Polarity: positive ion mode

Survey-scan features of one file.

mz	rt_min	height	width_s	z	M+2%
100.512	4.32	6.1e0	10	-	-
115.967	4.34	1.3e1	3	-	-
128.954	4.35	5.0e1	8	-	-
158.005	4.35	2.4e1	6	-	-
279.176	4.35	1.7e1	3	-	-
102.014	4.35	1.3e1	6	-	-
130.011	4.36	1.7e1	4	-	-
140.989	4.36	6.1e0	3	-	-
141.959	4.37	4.1e1	9	-	-
184.970	4.37	9.1e0	4	-	-
111.018	4.38	3.7e1	2	-	-
158.002	4.38	2.9e1	4	-	-
518.207	4.41	2.6e1	5	-	-
171.991	4.41	1.4e1	4	-	-
102.010	4.41	7.8e0	6	-	-
1435.283	4.41	3.5e1	2	-	-
771.202	4.41	2.7e1	3	-	-
755.163	4.41	2.2e1	5	-	-
683.110	4.41	1.3e1	5	-	-
793.148	4.41	7.9e0	3	-	-
840.113	4.42	3.6e1	4	-	-
1411.370	4.42	3.4e1	3	-	-
652.111	4.42	1.5e1	4	-	-
114.974	4.42	9.3e0	8	-	-
819.192	4.43	4.2e1	3	-	-
1465.291	4.43	3.3e1	2	-	-
651.619	4.43	3.1e1	3	-	-
663.121	4.43	2.7e1	3	-	-
340.047	4.43	2.7e1	4	-	-
802.191	4.43	2.0e1	3	-	-
1928.389	4.43	1.3e1	3	-	-
841.106	4.44	3.5e1	5	-	-
112.958	4.44	1.4e1	7	-	-
219.104	4.45	3.4e1	3	-	-
143.961	4.45	1.2e1	7	-	-
579.166	4.46	3.2e1	4	-	-
111.019	4.47	3.5e1	8	-	-
110.021	4.47	1.3e1	12	-	-
737.405	4.49	1.8e1	5	-	-
126.959	4.50	9.3e0	2	-	-
258.885	4.50	7.1e0	4	-	-
139.022	4.50	6.6e0	4	-	-
129.957	4.50	6.1e0	4	-	-
155.030	4.51	1.1e1	5	-	-
112.013	4.52	1.3e1	6	-	-
235.187	4.52	8.1e0	5	-	-
771.218	4.52	5.0e1	3	-	-
536.230	4.52	4.1e1	5	1	-
653.127	4.52	2.7e1	4	-	-
235.177	4.52	1.3e1	5	-	-
597.160	4.53	2.2e1	5	-	-
149.954	4.53	6.1e0	5	-	-
682.137	4.54	1.6e1	3	-	-
258.889	4.54	7.1e0	5	-	-
279.174	4.55	5.0e1	4	-	-
158.003	4.55	3.1e1	4	-	-
112.959	4.55	1.2e1	5	-	-
331.089	4.55	8.1e0	6	-	-
100.508	4.56	1.0e1	16	-	-
186.958	4.57	3.6e1	8	-	-
169.976	4.57	1.9e1	6	-	-
145.935	4.57	1.5e1	4	-	-
711.164	4.57	1.4e1	4	-	-
110.016	4.57	1.2e1	5	-	-
147.052	4.57	1.1e1	4	-	-
241.890	4.57	6.1e0	8	-	-
111.022	4.59	3.8e1	4	-	-
788.214	4.61	3.2e1	5	-	-
241.884	4.61	1.3e1	5	-	-
112.014	4.63	2.4e1	2	-	-
596.156	4.63	2.0e1	5	-	-
130.012	4.63	1.6e1	3	-	-
163.131	4.63	1.4e1	3	-	-
578.152	4.63	1.0e1	3	-	-
111.521	4.63	9.1e0	4	-	-
481.226	4.64	2.0e1	3	-	-
359.157	4.65	2.0e1	4	-	-
175.079	4.65	8.1e0	3	-	-
669.160	4.66	3.4e1	3	-	-
670.137	4.66	1.0e1	4	-	-
117.933	4.66	7.2e0	7	-	-
137.984	4.66	6.1e0	4	-	-
577.146	4.69	3.1e1	9	-	-
111.983	4.69	1.9e1	13	-	-
165.056	4.70	2.1e1	4	-	-
557.166	4.73	2.3e1	3	-	-
596.171	4.74	2.1e1	3	-	-
833.235	4.74	7.1e0	4	-	-
115.964	4.75	1.5e1	5	-	-
655.186	4.76	3.0e1	4	-	-
158.005	4.76	3.0e1	9	-	-
344.251	4.76	1.3e1	4	-	-
143.962	4.76	8.1e0	4	-	-
341.136	4.76	6.1e0	5	-	-
625.180	4.77	2.6e1	8	-	-
145.931	4.77	1.7e1	3	-	-
480.112	4.77	1.7e1	3	-	-
102.015	4.78	1.5e1	6	-	-
111.517	4.78	7.1e0	3	-	-
112.957	4.79	1.2e1	6	-	-
